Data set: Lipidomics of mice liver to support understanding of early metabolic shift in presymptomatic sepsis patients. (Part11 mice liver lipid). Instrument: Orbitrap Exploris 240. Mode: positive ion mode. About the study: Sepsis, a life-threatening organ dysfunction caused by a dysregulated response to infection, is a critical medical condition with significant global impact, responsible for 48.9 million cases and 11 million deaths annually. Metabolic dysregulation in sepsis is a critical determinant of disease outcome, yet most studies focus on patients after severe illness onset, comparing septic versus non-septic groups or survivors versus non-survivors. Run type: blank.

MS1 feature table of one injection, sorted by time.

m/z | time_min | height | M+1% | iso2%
1054.298 | 15.18 | 1.7e5 | 99 | 95
699.516 | 15.18 | 9.2e4 | 52 | -
1020.698 | 15.18 | 8.3e4 | - | -
406.121 | 15.18 | 8.2e4 | - | -
636.981 | 15.18 | 7.5e4 | - | -
687.506 | 15.18 | 7.3e4 | - | -
850.623 | 15.18 | 6.9e4 | - | -
751.556 | 15.20 | 9.6e4 | - | -
733.547 | 15.20 | 7.4e4 | - | -
830.607 | 15.20 | 6.1e4 | - | -
865.529 | 15.20 | 5.6e4 | - | -
941.777 | 15.21 | 1.3e5 | 59 | -
790.586 | 15.21 | 1.1e5 | - | -
792.573 | 15.21 | 6.4e4 | - | -
661.496 | 15.21 | 5.8e4 | - | -
674.504 | 15.21 | 5.7e4 | - | -
776.473 | 15.21 | 5.5e4 | - | -
745.548 | 15.22 | 1.1e5 | - | -
985.231 | 15.22 | 8.6e4 | - | -
691.564 | 15.22 | 8.2e4 | - | -
549.918 | 15.22 | 7.2e4 | - | -
756.553 | 15.22 | 6.8e4 | - | -
673.493 | 15.22 | 6.0e4 | - | -
817.276 | 15.22 | 6.0e4 | - | -
728.535 | 15.22 | 5.9e4 | - | -
610.624 | 15.22 | 5.8e4 | - | -
675.590 | 15.23 | 2.0e5 | 48 | -
936.821 | 15.23 | 1.6e5 | 55 | -
670.635 | 15.23 | 1.5e5 | 36 | -
837.619 | 15.23 | 7.3e4 | - | -
798.924 | 15.23 | 6.7e4 | - | -
477.302 | 15.23 | 6.2e4 | - | -
726.533 | 15.23 | 5.9e4 | - | -
832.607 | 15.24 | 8.2e4 | - | -
992.885 | 15.24 | 7.9e4 | - | -
869.646 | 15.24 | 7.7e4 | - | -
1024.621 | 15.24 | 6.2e4 | - | -
609.881 | 15.24 | 6.1e4 | - | -
791.588 | 15.25 | 1.1e5 | - | -
1072.295 | 15.25 | 6.8e4 | - | -
956.706 | 15.25 | 6.4e4 | - | -
913.746 | 15.25 | 6.3e4 | - | -
793.915 | 15.25 | 6.2e4 | - | -
753.219 | 15.25 | 6.1e4 | - | -
914.677 | 15.25 | 5.7e4 | - | -
659.480 | 15.26 | 6.0e4 | - | -
619.527 | 15.26 | 5.8e4 | - | -
825.604 | 15.26 | 5.6e4 | - | -
906.849 | 15.27 | 1.4e5 | 77 | -
767.562 | 15.27 | 8.9e4 | - | -
875.650 | 15.27 | 8.6e4 | - | -
895.000 | 15.27 | 6.3e4 | - | -
769.562 | 15.27 | 6.1e4 | - | -
1410.429 | 15.28 | 1.3e5 | 133 | -
1043.770 | 15.28 | 7.3e4 | - | -
762.562 | 15.28 | 6.9e4 | - | -
500.321 | 15.28 | 5.4e4 | - | -
830.419 | 15.29 | 1.0e5 | - | -
908.793 | 15.29 | 6.6e4 | 62 | -
927.690 | 15.29 | 5.8e4 | - | -
735.536 | 15.29 | 5.8e4 | - | -
1101.314 | 15.32 | 5.8e4 | - | -
712.645 | 15.33 | 2.5e5 | 54 | -
717.600 | 15.33 | 1.6e5 | 46 | -
754.692 | 15.33 | 7.5e4 | - | -
733.575 | 15.33 | 7.2e4 | - | -
849.626 | 15.33 | 6.6e4 | - | -
768.707 | 15.34 | 1.1e5 | - | -
605.125 | 15.34 | 5.7e4 | - | -
782.581 | 15.36 | 8.4e4 | - | -
895.335 | 15.36 | 6.6e4 | - | -
777.235 | 15.36 | 6.0e4 | - | -
906.679 | 15.36 | 5.9e4 | - | -
788.577 | 15.36 | 5.7e4 | - | -
824.603 | 15.36 | 5.4e4 | - | -
604.455 | 15.37 | 8.6e4 | - | -
769.898 | 15.37 | 5.8e4 | - | -
812.595 | 15.37 | 5.3e4 | - | -
994.330 | 15.38 | 1.2e5 | 86 | 93
624.138 | 15.38 | 6.8e4 | - | -
815.599 | 15.39 | 6.3e4 | - | -
765.094 | 15.40 | 1.2e5 | 48 | -
510.400 | 15.40 | 8.0e4 | - | -
894.663 | 15.40 | 7.1e4 | - | -
933.693 | 15.40 | 6.6e4 | - | -
718.530 | 15.40 | 6.5e4 | - | -
688.520 | 15.40 | 5.6e4 | - | -
797.928 | 15.41 | 6.2e4 | - | -
1130.318 | 15.43 | 1.7e5 | 60 | 31
1128.315 | 15.43 | 1.4e5 | 99 | -
879.255 | 15.43 | 1.4e5 | 65 | -
878.756 | 15.43 | 7.4e4 | - | -
753.564 | 15.43 | 6.7e4 | - | -
628.587 | 15.43 | 5.5e4 | - | -
617.549 | 15.44 | 8.8e4 | - | -
724.537 | 15.44 | 8.4e4 | - | -
770.565 | 15.44 | 7.1e4 | - | -
746.560 | 15.44 | 6.4e4 | - | -
842.708 | 15.45 | 7.0e4 | 61 | -
714.526 | 15.45 | 6.8e4 | - | -
649.517 | 15.45 | 5.6e4 | - | -
595.372 | 15.45 | 5.5e4 | - | -
648.738 | 15.46 | 1.6e5 | 44 | -
864.637 | 15.46 | 6.1e4 | - | -
705.520 | 15.46 | 5.6e4 | - | -
796.582 | 15.47 | 6.5e4 | - | -
623.002 | 15.48 | 1.7e5 | 70 | -
817.943 | 15.48 | 8.0e4 | - | -
1484.448 | 15.48 | 7.4e4 | 137 | -
775.066 | 15.48 | 6.5e4 | - | -
565.855 | 15.48 | 5.8e4 | - | -
927.688 | 15.48 | 5.6e4 | - | -
835.617 | 15.48 | 5.4e4 | - | -
587.868 | 15.48 | 5.4e4 | - | -
680.692 | 15.49 | 7.6e4 | - | -
746.700 | 15.50 | 6.3e4 | - | -
724.718 | 15.51 | 8.8e4 | 46 | -
1040.632 | 15.51 | 6.1e4 | - | -
726.661 | 15.52 | 5.5e4 | - | -
847.619 | 15.54 | 5.6e4 | - | -
861.630 | 15.55 | 6.2e4 | - | -
387.214 | 15.56 | 5.7e4 | - | -
755.552 | 15.56 | 5.7e4 | - | -
779.578 | 15.57 | 7.4e4 | - | -
663.166 | 15.57 | 5.8e4 | - | -
736.206 | 15.57 | 5.4e4 | - | -
915.764 | 15.58 | 1.7e5 | 95 | -
961.818 | 15.58 | 1.7e5 | 63 | -
481.413 | 15.58 | 1.5e5 | 68 | -
915.265 | 15.58 | 6.3e4 | - | -
855.971 | 15.58 | 5.7e4 | - | -
856.723 | 15.58 | 5.7e4 | 63 | -
301.148 | 15.58 | 5.4e4 | - | -
741.547 | 15.59 | 5.9e4 | - | -
877.650 | 15.60 | 6.3e4 | - | -
740.883 | 15.60 | 5.5e4 | - | -
557.445 | 15.60 | 5.4e4 | - | -
934.880 | 15.61 | 1.5e5 | 62 | -
914.347 | 15.61 | 5.6e4 | - | -
695.520 | 15.61 | 5.4e4 | - | -
1068.350 | 15.62 | 1.1e5 | 106 | 103
875.987 | 15.62 | 6.2e4 | - | -
703.622 | 15.63 | 6.8e4 | - | -
601.374 | 15.63 | 5.8e4 | - | -
763.066 | 15.65 | 9.5e4 | - | -
920.698 | 15.65 | 5.9e4 | - | -
834.616 | 15.65 | 5.9e4 | - | -
769.564 | 15.65 | 5.4e4 | - | -
1204.334 | 15.66 | 1.5e5 | 63 | 43
1202.334 | 15.66 | 1.4e5 | 89 | -
765.573 | 15.66 | 6.6e4 | - | -
837.619 | 15.66 | 5.5e4 | - | -
818.594 | 15.67 | 8.5e4 | - | -
993.743 | 15.67 | 5.8e4 | - | -
806.594 | 15.69 | 5.9e4 | - | -
636.980 | 15.69 | 5.8e4 | - | -
740.676 | 15.71 | 2.5e5 | - | -
745.628 | 15.71 | 1.6e5 | 49 | -
768.706 | 15.71 | 5.9e4 | - | -
760.718 | 15.71 | 5.7e4 | - | -
796.740 | 15.72 | 1.3e5 | 57 | -
778.608 | 15.72 | 9.1e4 | 140 | -
761.606 | 15.72 | 8.7e4 | - | -
876.642 | 15.72 | 6.3e4 | - | -
812.598 | 15.72 | 6.0e4 | - | -
736.039 | 15.72 | 5.4e4 | - | -
952.272 | 15.73 | 9.5e4 | 186 | -
607.458 | 15.73 | 6.6e4 | - | -
835.617 | 15.73 | 6.0e4 | - | -
741.680 | 15.74 | 1.3e5 | - | -
933.693 | 15.74 | 6.6e4 | - | -
991.735 | 15.74 | 6.2e4 | - | -
408.851 | 15.74 | 5.4e4 | - | -
770.565 | 15.75 | 5.4e4 | - | -
866.780 | 15.77 | 8.1e4 | - | -
871.740 | 15.78 | 1.0e5 | 56 | -
766.692 | 15.78 | 8.3e4 | - | -
765.572 | 15.79 | 6.6e4 | - | -
777.074 | 15.79 | 6.5e4 | - | -
1043.272 | 15.80 | 7.3e4 | - | -
891.668 | 15.80 | 7.2e4 | - | -
875.696 | 15.80 | 6.4e4 | - | -
637.017 | 15.81 | 1.7e5 | 104 | -
870.740 | 15.81 | 8.4e4 | - | -
760.225 | 15.81 | 7.6e4 | - | -
585.443 | 15.82 | 7.0e4 | - | -
797.663 | 15.82 | 6.0e4 | - | -
1142.369 | 15.83 | 9.0e4 | 94 | 95
895.334 | 15.83 | 5.8e4 | - | -
753.562 | 15.83 | 5.7e4 | - | -
792.707 | 15.84 | 9.5e4 | 56 | -
1278.352 | 15.85 | 1.6e5 | 71 | -
1276.353 | 15.85 | 1.1e5 | 115 | -
708.724 | 15.86 | 8.6e4 | - | -
836.622 | 15.86 | 7.5e4 | - | -
672.491 | 15.86 | 5.7e4 | - | -
989.284 | 15.88 | 1.3e5 | 175 | -
687.506 | 15.88 | 9.7e4 | - | -
810.755 | 15.88 | 7.7e4 | - | -
889.711 | 15.88 | 7.4e4 | - | -
238.099 | 15.88 | 7.4e4 | - | -
578.437 | 15.88 | 7.3e4 | - | -
714.526 | 15.88 | 7.1e4 | - | -
914.347 | 15.88 | 5.7e4 | - | -
499.816 | 15.88 | 5.7e4 | - | -
301.148 | 15.88 | 5.6e4 | - | -
413.266 | 15.88 | 5.4e4 | - | -
754.691 | 15.89 | 1.4e5 | 71 | -
751.556 | 15.89 | 1.1e5 | - | -
801.588 | 15.89 | 1.1e5 | - | -
759.647 | 15.89 | 8.2e4 | - | -
661.495 | 15.89 | 7.5e4 | - | -
897.774 | 15.89 | 7.4e4 | - | -
794.081 | 15.89 | 6.9e4 | - | -
631.393 | 15.89 | 6.3e4 | - | -
727.643 | 15.90 | 1.9e5 | - | -
762.893 | 15.90 | 1.1e5 | - | -
754.553 | 15.90 | 9.9e4 | - | -
609.380 | 15.90 | 9.9e4 | - | -
856.637 | 15.90 | 9.0e4 | - | -
1007.724 | 15.90 | 8.8e4 | - | -
774.733 | 15.90 | 8.7e4 | - | -
682.512 | 15.90 | 8.5e4 | - | -
752.749 | 15.90 | 7.9e4 | - | -
553.408 | 15.90 | 7.8e4 | - | -
760.057 | 15.90 | 7.3e4 | - | -
658.477 | 15.90 | 7.1e4 | - | -
952.832 | 15.90 | 6.7e4 | - | -
610.624 | 15.90 | 6.6e4 | - | -
535.837 | 15.90 | 6.4e4 | - | -
294.867 | 15.90 | 6.1e4 | - | -
554.427 | 15.90 | 6.1e4 | - | -
363.311 | 15.90 | 5.7e4 | - | -
607.959 | 15.90 | 5.7e4 | - | -
252.951 | 15.90 | 5.4e4 | - | -
1021.700 | 15.90 | 5.4e4 | - | -
770.706 | 15.91 | 1.6e5 | 62 | -
818.593 | 15.91 | 1.1e5 | - | -
910.663 | 15.91 | 1.1e5 | 79 | 61
926.687 | 15.91 | 1.1e5 | - | -
784.722 | 15.91 | 9.9e4 | - | -
439.382 | 15.91 | 7.5e4 | - | -
786.576 | 15.91 | 7.2e4 | - | -
227.451 | 15.91 | 6.5e4 | - | -
818.724 | 15.91 | 6.1e4 | - | -
551.345 | 15.91 | 6.0e4 | - | -
983.713 | 15.91 | 5.7e4 | - | -
372.184 | 15.91 | 5.3e4 | - | -
752.561 | 15.92 | 2.3e5 | - | -
1388.177 | 15.92 | 1.9e5 | 84 | 60
896.770 | 15.92 | 1.3e5 | - | -
673.493 | 15.92 | 1.2e5 | - | -
690.500 | 15.92 | 1.1e5 | - | -
749.548 | 15.92 | 1.0e5 | - | -
745.878 | 15.92 | 1.0e5 | - | -
776.574 | 15.92 | 9.6e4 | - | -
557.348 | 15.92 | 8.8e4 | - | -
780.706 | 15.92 | 8.8e4 | - | -
901.726 | 15.92 | 8.7e4 | - | -
565.855 | 15.92 | 7.4e4 | - | -
560.872 | 15.92 | 6.9e4 | - | -
819.726 | 15.92 | 6.9e4 | - | -
665.461 | 15.92 | 6.8e4 | - | -
736.585 | 15.92 | 6.3e4 | - | -
726.643 | 15.93 | 2.5e5 | - | -
203.086 | 15.93 | 2.0e5 | - | -
856.305 | 15.93 | 1.1e5 | - | -
765.568 | 15.93 | 1.0e5 | - | -
731.660 | 15.93 | 8.2e4 | - | -
800.715 | 15.93 | 6.0e4 | - | -
759.696 | 15.94 | 2.3e5 | - | -
989.848 | 15.94 | 1.9e5 | 58 | -
495.428 | 15.94 | 1.7e5 | - | -
521.328 | 15.94 | 1.2e5 | - | -
724.042 | 15.94 | 1.2e5 | - | -
710.520 | 15.94 | 1.0e5 | - | -
811.602 | 15.94 | 9.6e4 | - | -
914.676 | 15.94 | 8.4e4 | - | -
770.564 | 15.94 | 7.6e4 | - | -
498.901 | 15.94 | 7.4e4 | - | -
492.405 | 15.94 | 5.4e4 | - | -
743.545 | 15.95 | 1.4e5 | - | -
675.758 | 15.95 | 1.1e5 | - | -
491.309 | 15.95 | 8.9e4 | - | -
704.633 | 15.95 | 6.9e4 | - | -
565.566 | 15.95 | 6.7e4 | - | -
836.767 | 15.95 | 6.5e4 | - | -
261.131 | 15.95 | 5.7e4 | - | -
653.408 | 15.95 | 5.5e4 | - | -
797.582 | 15.96 | 9.2e4 | - | -
911.665 | 15.96 | 8.0e4 | - | -
855.970 | 15.96 | 7.7e4 | - | -
811.679 | 15.96 | 7.2e4 | - | -
559.424 | 15.96 | 7.1e4 | - | -
807.590 | 15.96 | 7.0e4 | - | -
1014.750 | 15.96 | 6.0e4 | - | -
721.206 | 15.97 | 1.3e5 | - | -
803.588 | 15.97 | 1.3e5 | - | -
733.547 | 15.97 | 8.6e4 | - | -
914.347 | 15.97 | 7.3e4 | - | -
685.205 | 15.97 | 6.9e4 | - | -
636.981 | 15.97 | 6.5e4 | - | -
840.623 | 15.97 | 6.3e4 | - | -
566.888 | 15.97 | 5.8e4 | - | -
806.723 | 15.98 | 1.0e5 | - | -
903.726 | 15.98 | 1.0e5 | 74 | -
792.577 | 15.98 | 1.0e5 | - | -
919.700 | 15.98 | 8.5e4 | - | -
784.575 | 15.98 | 7.6e4 | - | -
612.374 | 15.98 | 7.1e4 | - | -
876.531 | 15.98 | 6.8e4 | - | -
769.562 | 15.98 | 6.2e4 | - | -
541.451 | 15.98 | 5.9e4 | - | -
798.928 | 15.98 | 5.8e4 | - | -
587.868 | 15.98 | 5.6e4 | - | -
869.646 | 16.00 | 1.4e5 | - | -
666.001 | 16.00 | 1.3e5 | - | -
762.560 | 16.00 | 8.1e4 | - | -
623.804 | 16.00 | 8.0e4 | - | -
1026.293 | 16.00 | 7.7e4 | 162 | -
757.653 | 16.00 | 6.5e4 | - | -
551.345 | 16.00 | 6.0e4 | - | -
578.939 | 16.00 | 5.9e4 | - | -
1043.770 | 16.00 | 5.8e4 | - | -
1027.293 | 16.01 | 2.6e5 | 96 | -
898.770 | 16.01 | 1.5e5 | - | -
719.535 | 16.01 | 1.2e5 | - | -
670.242 | 16.01 | 5.8e4 | - | -
954.833 | 16.02 | 9.2e4 | - | -
788.580 | 16.02 | 9.0e4 | - | -
521.829 | 16.02 | 7.1e4 | - | -
535.335 | 16.02 | 7.1e4 | - | -
848.627 | 16.02 | 5.9e4 | - | -
717.441 | 16.02 | 5.9e4 | - | -
894.663 | 16.02 | 5.4e4 | - | -
1217.391 | 16.03 | 1.2e5 | - | -
875.987 | 16.03 | 7.4e4 | - | -
578.437 | 16.03 | 7.3e4 | - | -
734.527 | 16.03 | 6.9e4 | - | -
609.881 | 16.03 | 6.8e4 | - | -
656.495 | 16.03 | 6.3e4 | - | -
770.563 | 16.03 | 6.3e4 | - | -
1216.386 | 16.03 | 6.2e4 | - | -
811.758 | 16.03 | 5.9e4 | - | -
796.582 | 16.03 | 5.7e4 | - | -
837.292 | 16.04 | 8.7e4 | - | -
753.557 | 16.04 | 8.2e4 | - | -
1351.372 | 16.05 | 1.1e5 | 109 | 69
762.820 | 16.05 | 9.4e4 | - | -
767.563 | 16.05 | 8.6e4 | - | -
1350.374 | 16.05 | 7.9e4 | - | -
773.658 | 16.06 | 1.5e5 | 60 | -
789.637 | 16.06 | 1.1e5 | 57 | -
818.276 | 16.06 | 6.5e4 | - | -
824.770 | 16.07 | 2.1e5 | - | -
565.855 | 16.07 | 7.0e4 | - | -
830.609 | 16.09 | 6.0e4 | - | -
628.463 | 16.09 | 5.5e4 | - | -
794.723 | 16.11 | 1.8e5 | 59 | -
899.772 | 16.11 | 1.1e5 | 58 | -
894.809 | 16.11 | 8.5e4 | - | -
695.517 | 16.11 | 6.8e4 | - | -
799.678 | 16.12 | 1.2e5 | 46 | -
759.674 | 16.12 | 6.9e4 | - | -
387.214 | 16.12 | 5.8e4 | - | -
340.932 | 16.12 | 5.4e4 | - | -
851.709 | 16.13 | 1.0e5 | - | -
1063.303 | 16.13 | 7.6e4 | 203 | -
710.520 | 16.13 | 7.0e4 | - | -
815.652 | 16.13 | 6.7e4 | - | -
301.147 | 16.13 | 6.5e4 | - | -
469.296 | 16.13 | 5.9e4 | - | -
850.784 | 16.14 | 8.0e4 | - | -
744.652 | 16.14 | 7.1e4 | 72 | -
765.574 | 16.14 | 6.1e4 | - | -
914.817 | 16.14 | 6.1e4 | - | -
663.166 | 16.14 | 6.0e4 | - | -
847.619 | 16.14 | 6.0e4 | - | -
835.617 | 16.14 | 6.0e4 | - | -
928.832 | 16.15 | 1.5e5 | 60 | -
846.754 | 16.15 | 1.4e5 | 62 | -
902.816 | 16.15 | 7.9e4 | - | -
799.588 | 16.15 | 7.0e4 | - | -
705.520 | 16.15 | 6.7e4 | - | -
236.168 | 16.15 | 5.9e4 | - | -
872.770 | 16.16 | 3.2e5 | 52 | 22
877.726 | 16.16 | 1.9e5 | 67 | 23
893.701 | 16.16 | 1.3e5 | 61 | -
876.800 | 16.16 | 8.7e4 | - | -
784.574 | 16.16 | 5.5e4 | - | -
903.741 | 16.17 | 2.3e5 | 73 | -
820.738 | 16.17 | 2.1e5 | 58 | 24
919.715 | 16.17 | 1.7e5 | 62 | -
954.847 | 16.17 | 1.4e5 | 74 | -
825.695 | 16.17 | 1.2e5 | 67 | -
940.830 | 16.17 | 7.7e4 | 74 | -
841.669 | 16.17 | 6.8e4 | 76 | -
867.684 | 16.17 | 6.0e4 | - | -
993.742 | 16.17 | 5.4e4 | - | -
804.656 | 16.18 | 5.9e4 | - | -
